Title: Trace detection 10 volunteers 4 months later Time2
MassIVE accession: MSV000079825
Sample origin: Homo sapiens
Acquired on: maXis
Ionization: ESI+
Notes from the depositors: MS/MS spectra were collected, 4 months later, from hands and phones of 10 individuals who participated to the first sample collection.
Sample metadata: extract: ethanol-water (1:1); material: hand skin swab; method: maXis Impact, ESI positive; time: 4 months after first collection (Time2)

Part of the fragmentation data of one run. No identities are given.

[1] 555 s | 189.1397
> 90.9783 <13>
> 149.1218 <47>
> 189.1393 <100>

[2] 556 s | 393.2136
> 90.9726 <10>
> 213.0624 <7>
> 223.1401 <12>
> 226.9497 <16>
> 390.9889 <4>
> 391.3037 <12>
> 391.3510 <9>
> 393.2116 <100>

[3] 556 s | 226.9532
> 90.9214 <6>
> 90.9766 <100>
> 91.1207 <5>
> 92.9786 <7>
> 97.1014 <7>
> 114.0888 <6>
> 128.1400 <7>
> 140.9911 <5>
> 145.9517 <3>
> 158.9657 <62>
> 159.0031 <6>
> 159.9743 <6>
> 168.1040 <5>
> 200.9795 <7>
> 225.0946 <3>
> 226.9553 <6>

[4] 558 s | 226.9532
> 90.9770 <100>
> 111.1150 <9>
> 119.9792 <11>
> 143.9534 <4>
> 144.0824 <8>
> 158.9642 <71>
> 159.0308 <2>
> 159.9641 <9>
> 160.8001 <5>
> 167.1790 <7>
> 173.8918 <5>
> 184.1994 <7>
> 209.1617 <3>
> 226.9561 <17>

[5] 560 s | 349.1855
> 95.0901 <5>
> 111.1155 <4>
> 150.1338 <5>
> 170.1619 <6>
> 212.1979 <6>
> 225.1308 <4>
> 247.0912 <4>
> 256.2310 <7>
> 283.0500 <4>
> 291.9892 <5>
> 303.1429 <6>
> 304.0965 <4>
> 309.2791 <3>
> 321.3167 <4>
> 322.3004 <3>
> 326.0342 <4>
> 347.1623 <4>
> 349.1843 <100>

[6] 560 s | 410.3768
> 97.1055 <9>
> 142.1208 <9>
> 149.1381 <10>
> 150.1265 <10>
> 277.1313 <11>
> 280.2711 <12>
> 334.3263 <10>
> 338.3437 <9>
> 339.3602 <10>
> 350.3582 <16>
> 358.3193 <10>
> 376.3235 <58>
> 377.3320 <24>
> 393.3430 <11>
> 394.3495 <10>
> 408.2849 <12>
> 408.3477 <13>
> 410.3758 <100>

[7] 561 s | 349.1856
> 89.0635 <7>
> 137.1373 <7>
> 147.9951 <7>
> 169.1298 <5>
> 189.1698 <6>
> 205.1881 <7>
> 224.1935 <8>
> 235.8253 <1>
> 268.0945 <1>
> 276.8954 <1>
> 281.9388 <7>
> 307.8660 <3>
> 309.1524 <6>
> 318.0547 <5>
> 347.1683 <5>
> 347.6765 <5>
> 349.1865 <100>

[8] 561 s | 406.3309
> 132.9995 <21>
> 162.9420 <14>
> 205.1881 <13>
> 303.1421 <11>
> 306.8994 <2>
> 337.0931 <17>
> 337.2393 <14>
> 339.2635 <12>
> 348.3262 <19>
> 360.3184 <26>
> 361.3205 <26>
> 361.9475 <7>
> 363.2626 <9>
> 364.7928 <12>
> 366.6540 <11>
> 374.3114 <9>
> 389.2706 <10>
> 406.3268 <100>

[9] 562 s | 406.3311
> 133.9859 <12>
> 183.0206 <13>
> 200.9539 <8>
> 250.1753 <13>
> 269.1316 <8>
> 270.9828 <17>
> 292.8903 <8>
> 294.9409 <11>
> 303.3049 <10>
> 337.9413 <13>
> 358.3141 <10>
> 360.3196 <33>
> 361.3208 <13>
> 361.3513 <8>
> 362.8529 <13>
> 376.1734 <9>
> 403.7146 <8>
> 406.3268 <100>

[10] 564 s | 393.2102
> 90.9782 <24>
> 129.9899 <21>
> 136.1164 <27>
> 150.0265 <22>
> 158.9707 <19>
> 159.9685 <15>
> 226.9482 <13>
> 226.9680 <22>
> 265.9584 <19>
> 280.0079 <14>
> 281.1714 <28>
> 325.1399 <17>
> 327.2355 <26>
> 348.3271 <15>
> 391.2013 <17>
> 393.2130 <100>

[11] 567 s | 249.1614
> 227.0335 <100>

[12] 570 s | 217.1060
> 80.9463 <8>
> 90.9785 <11>
> 144.9173 <1>
> 158.9605 <6>
> 178.8900 <4>
> 217.1052 <100>

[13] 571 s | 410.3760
> 95.0880 <13>
> 141.1353 <12>
> 181.1596 <11>
> 189.1645 <12>
> 238.2308 <17>
> 266.2503 <12>
> 278.1125 <14>
> 333.3170 <11>
> 333.3586 <11>
> 338.3452 <20>
> 339.3422 <18>
> 342.8252 <13>
> 348.3284 <49>
> 350.3314 <18>
> 376.3187 <45>
> 393.3427 <18>
> 408.2626 <11>
> 410.3704 <100>

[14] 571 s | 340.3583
> 88.0765 <21>
> 97.0661 <10>
> 150.1287 <10>
> 155.1222 <10>
> 200.2157 <8>
> 227.9852 <4>
> 228.9689 <7>
> 252.8712 <7>
> 305.3120 <14>
> 338.3443 <10>
> 340.3572 <100>

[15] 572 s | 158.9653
> 90.9772 <100>
> 91.0294 <6>
> 102.0901 <17>
> 131.9594 <17>
> 135.9859 <21>
> 158.9643 <13>

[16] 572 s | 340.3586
> 96.0899 <19>
> 97.1020 <22>
> 102.0921 <14>
> 115.0898 <12>
> 121.1041 <13>
> 123.1164 <13>
> 167.1811 <9>
> 211.8986 <17>
> 250.0492 <12>
> 260.8991 <18>
> 273.1787 <18>
> 301.1422 <12>
> 320.1306 <12>
> 322.3278 <18>
> 338.2703 <10>
> 338.3326 <13>
> 338.3704 <20>
> 340.3567 <100>

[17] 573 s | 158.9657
> 90.0333 <16>
> 90.9771 <100>
> 90.9970 <15>
> 91.9793 <5>
> 135.9835 <11>
> 152.8128 <8>
> 158.9672 <18>

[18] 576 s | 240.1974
> 89.0260 <10>
> 111.1132 <9>
> 141.1045 <11>
> 153.1603 <5>
> 181.1636 <8>
> 222.1868 <10>
> 234.8485 <6>
> 240.1972 <100>

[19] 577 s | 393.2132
> 142.9379 <13>
> 149.0212 <6>
> 158.9705 <13>
> 221.9762 <10>
> 226.9587 <12>
> 238.1478 <15>
> 241.7733 <5>
> 242.0148 <3>
> 284.9009 <12>
> 323.2690 <4>
> 325.2149 <8>
> 329.3192 <9>
> 393.2111 <100>

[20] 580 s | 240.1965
> 100.0752 <10>
> 125.0944 <11>
> 128.1083 <10>
> 181.1515 <8>
> 182.1561 <12>
> 217.0312 <7>
> 240.1952 <100>

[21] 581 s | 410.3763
> 97.0622 <10>
> 112.0698 <10>
> 137.1561 <10>
> 181.1571 <15>
> 209.1759 <10>
> 235.2147 <11>
> 252.2323 <10>
> 266.2600 <12>
> 278.2520 <11>
> 280.2541 <12>
> 280.2774 <10>
> 338.3404 <27>
> 348.3294 <27>
> 370.2148 <12>
> 376.3212 <36>
> 377.3247 <14>
> 394.3569 <16>
> 410.3731 <100>

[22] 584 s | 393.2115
> 99.0109 <1>
> 129.9916 <14>
> 133.1143 <9>
> 149.0259 <7>
> 149.0502 <8>
> 223.0923 <11>
> 225.0585 <4>
> 226.9506 <16>
> 226.9684 <9>
> 232.1144 <6>
> 265.9740 <12>
> 322.3103 <8>
> 365.3062 <8>
> 378.3188 <10>
> 389.7537 <6>
> 391.1891 <6>
> 391.2758 <9>
> 393.2114 <100>

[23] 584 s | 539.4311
> 129.9893 <8>
> 200.9511 <11>
> 216.9260 <9>
> 312.8657 <7>
> 322.2031 <9>
> 329.2503 <7>
> 330.8810 <7>
> 336.9189 <8>
> 362.9212 <7>
> 396.3112 <8>
> 406.3275 <10>
> 448.8281 <8>
> 536.3710 <13>
> 536.8403 <8>
> 537.3594 <9>
> 537.3657 <8>
> 537.8585 <8>
> 539.4259 <100>

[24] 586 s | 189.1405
> 93.9424 <9>
> 106.9136 <11>
> 106.9280 <7>
> 122.9244 <6>
> 143.9339 <1>
> 147.9321 <9>
> 149.1204 <12>
> 149.1254 <11>
> 189.1377 <100>

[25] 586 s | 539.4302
> 90.9800 <10>
> 129.9801 <8>
> 158.9702 <11>
> 197.9715 <10>
> 200.9572 <11>
> 226.9549 <12>
> 228.9534 <9>
> 242.9471 <9>
> 272.7020 <14>
> 314.2927 <9>
> 382.2849 <10>
> 470.2301 <10>
> 470.3467 <9>
> 537.0318 <8>
> 537.2578 <9>
> 537.3464 <9>
> 537.5300 <12>
> 539.4261 <100>

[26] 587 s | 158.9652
> 90.9779 <100>
> 91.9834 <7>
> 92.9767 <4>
> 135.9792 <6>
> 158.9639 <31>

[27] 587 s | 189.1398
> 80.9606 <6>
> 86.9408 <8>
> 131.9619 <9>
> 149.1201 <23>
> 150.1237 <13>
> 157.0716 <9>
> 189.1376 <100>

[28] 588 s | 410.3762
> 111.1157 <13>
> 121.1026 <11>
> 150.1316 <13>
> 184.1702 <11>
> 207.2095 <11>
> 217.1906 <11>
> 220.2044 <12>
> 223.1973 <10>
> 235.2063 <11>
> 247.2012 <11>
> 249.2362 <14>
> 250.2206 <10>
> 296.2973 <12>
> 314.2874 <11>
> 321.3121 <16>
> 350.3467 <12>
> 376.3213 <47>
> 410.3750 <100>

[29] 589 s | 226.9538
> 90.9520 <5>
> 90.9770 <100>
> 91.0090 <2>
> 91.9847 <5>
> 97.1036 <7>
> 99.9682 <6>
> 109.1004 <6>
> 111.1261 <5>
> 142.1613 <5>
> 143.9561 <7>
> 158.8430 <2>
> 158.9647 <71>
> 159.9687 <3>
> 159.9889 <2>
> 160.0845 <2>
> 184.9921 <5>
> 185.1085 <6>
> 226.9544 <11>

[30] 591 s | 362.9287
> 90.9766 <23>
> 91.9817 <6>
> 92.9789 <5>
> 158.9650 <47>
> 160.9619 <5>
> 212.0444 <4>
> 225.0444 <6>
> 226.9541 <100>
> 227.9625 <7>
> 228.9570 <6>
> 230.0618 <8>
> 232.0636 <5>
> 240.0547 <12>
> 241.0627 <5>
> 242.0525 <5>
> 247.9588 <6>
> 294.9488 <4>
> 361.1702 <10>
